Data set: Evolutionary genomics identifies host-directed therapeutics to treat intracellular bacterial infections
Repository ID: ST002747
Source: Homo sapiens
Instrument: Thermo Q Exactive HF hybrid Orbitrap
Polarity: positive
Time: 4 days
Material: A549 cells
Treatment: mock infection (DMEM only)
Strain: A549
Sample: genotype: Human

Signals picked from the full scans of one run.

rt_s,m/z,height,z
405,448.051,2.8e5,-
405,665.306,3.7e5,1
406,249.127,8.5e5,1
406,247.111,7.0e5,1
407,276.180,2.5e5,-
408,188.070,1.9e6,1
408,192.096,7.8e5,-
408,209.122,5.2e5,-
408,193.102,4.1e5,1
409,128.131,8.5e5,-
409,79.990,4.9e5,-
409,74.096,4.1e5,-
409,144.982,3.4e5,-
410,734.994,2.5e5,-
410,120.081,2.8e6,1
410,128.131,1.1e6,1
410,194.118,2.8e5,-
411,173.130,3.6e5,-
412,252.045,2.6e6,1
412,116.891,1.4e6,-
412,186.828,1.0e6,-
412,188.825,7.6e5,-
412,79.990,6.9e5,-
412,106.086,4.5e5,-
412,262.758,3.7e5,-
412,234.125,2.9e5,1
412,260.761,2.9e5,-
412,574.986,2.7e5,-
413,733.996,2.5e6,-
413,731.999,2.0e6,1
413,735.993,1.9e6,1
413,754.925,1.6e6,1
413,752.928,1.4e6,-
413,730.002,1.1e6,-
413,758.919,8.0e5,1
413,750.931,6.9e5,-
413,775.855,6.8e5,1
413,773.857,5.7e5,1
413,739.987,5.0e5,-
413,779.849,3.9e5,-
413,572.989,3.3e5,-
413,122.924,3.2e5,-
413,796.784,3.0e5,-
413,573.988,2.8e5,-
413,91.966,2.6e5,-
413,584.453,2.6e5,-
413,728.004,2.5e5,-
413,798.781,2.4e5,-
413,771.860,2.4e5,-
413,79.990,6.2e5,-
414,118.065,1.9e6,-
415,132.102,2.2e6,1
415,563.523,3.1e5,-
415,562.525,2.6e5,-
415,158.118,1.2e6,1
416,709.073,1.7e6,1
416,112.050,4.1e5,-
416,552.060,4.0e5,-
416,499.057,3.2e5,1
417,717.061,1.9e6,1
417,707.075,4.1e5,1
417,338.050,3.8e5,-
417,553.059,3.5e5,-
417,446.053,3.5e5,1
417,554.057,3.3e5,-
417,444.056,3.0e5,1
417,340.047,3.0e5,-
417,551.061,2.4e5,-
417,721.055,2.4e5,-
419,123.055,1.6e6,-
419,244.093,7.0e5,1
419,112.051,5.6e5,1
420,214.101,5.9e5,-
420,133.105,2.7e6,1
421,112.896,2.2e6,-
421,85.028,1.1e6,-
421,102.128,6.0e5,-
421,206.136,5.8e5,-
421,252.045,7.7e5,-
421,205.121,7.5e5,-
421,114.893,7.3e5,-
421,134.027,6.4e5,-
421,162.076,4.9e5,-
421,242.079,3.0e5,-
421,295.165,2.8e5,-
422,72.081,4.1e5,-
422,158.027,2.7e6,-
422,214.099,5.4e5,-
422,77.039,3.2e5,-
423,258.108,3.6e5,-
423,79.990,3.5e5,-
423,243.170,4.5e5,-
424,145.105,4.7e5,-
424,159.969,3.6e5,-
424,183.989,2.7e5,-
424,181.988,2.4e5,-
424,74.096,1.2e6,1
424,186.069,4.6e5,-
424,196.180,2.4e5,-
424,141.959,1.6e6,-
424,113.964,3.6e5,-
424,97.969,2.6e5,-
424,186.981,2.6e5,-
425,172.956,8.9e5,-
425,138.995,5.5e5,-
425,184.985,5.3e5,-
425,180.990,3.7e5,-
425,119.082,4.9e5,-
426,100.076,1.6e6,-
426,106.086,1.3e6,-
426,428.204,3.8e5,1
426,174.953,2.9e5,-
426,139.988,2.6e5,-
426,186.112,2.0e6,1
426,74.096,1.3e6,-
426,313.096,3.7e5,1
427,214.080,4.7e5,-
427,103.956,3.9e5,-
427,121.966,2.8e5,-
427,105.954,2.4e5,-
428,214.102,4.9e5,-
428,77.039,3.3e5,1
429,216.094,4.1e5,-
429,217.166,3.9e5,-
430,69.070,6.5e5,-
430,353.192,2.5e6,1
430,130.086,1.5e6,-
430,186.076,1.4e6,-
430,138.055,8.1e5,-
430,233.112,5.9e5,-
430,263.024,5.2e5,-
430,144.065,4.5e5,-
430,96.044,3.2e5,-
430,241.112,3.2e5,-
431,329.005,4.8e5,-
431,149.023,3.7e5,-
431,126.055,3.3e5,-
431,104.107,2.9e5,-
431,198.176,2.5e5,-
431,88.112,2.5e5,-
431,313.143,9.3e5,-
431,90.055,2.8e5,-
431,195.157,2.6e5,-
431,226.120,2.5e5,-
431,152.057,2.9e6,-
431,235.165,2.5e6,1
431,176.139,2.2e6,-
431,322.055,1.8e6,1
431,123.055,1.8e6,-
431,140.068,1.3e6,-
431,115.087,1.1e6,-
431,306.081,5.1e5,-
431,83.060,4.3e5,-
431,134.106,4.3e5,-
431,180.159,3.2e5,-
431,162.124,3.1e5,-
431,212.074,3.0e5,-
431,281.149,2.7e5,-
432,118.448,7.7e5,-
432,327.008,4.7e5,-
432,141.113,3.7e5,-
432,313.122,2.8e5,-
432,187.058,2.4e5,-
432,479.261,1.5e6,1
432,117.726,6.6e5,-
432,61.040,3.8e5,-
432,203.031,3.1e5,-
433,70.065,2.7e5,-
434,100.076,1.6e6,-
434,144.102,1.0e6,1
434,112.896,6.6e5,-
434,283.150,4.8e5,-
434,163.053,2.9e5,-
434,74.096,1.4e6,-
434,237.123,1.4e6,1
435,175.054,7.0e5,-
436,214.077,5.1e5,-
436,214.105,2.4e5,-
436,440.260,2.4e5,-
436,206.102,1.9e6,1
436,306.112,4.8e5,1
436,214.080,3.9e5,-
436,182.056,2.8e5,-
436,344.067,2.3e5,-
437,100.076,1.7e6,1
437,469.200,8.4e5,1
437,114.091,6.5e5,-
437,300.192,4.6e5,1
437,117.102,4.1e5,-
437,314.009,3.4e5,-
437,182.102,3.1e5,-
437,467.185,2.6e5,-
437,150.112,2.4e5,-
437,419.232,2.7e6,1
437,136.062,7.0e5,-
437,89.071,8.3e5,1
439,401.250,8.4e5,1
439,74.060,5.7e5,-
439,116.071,4.4e5,-
439,74.096,1.6e6,-
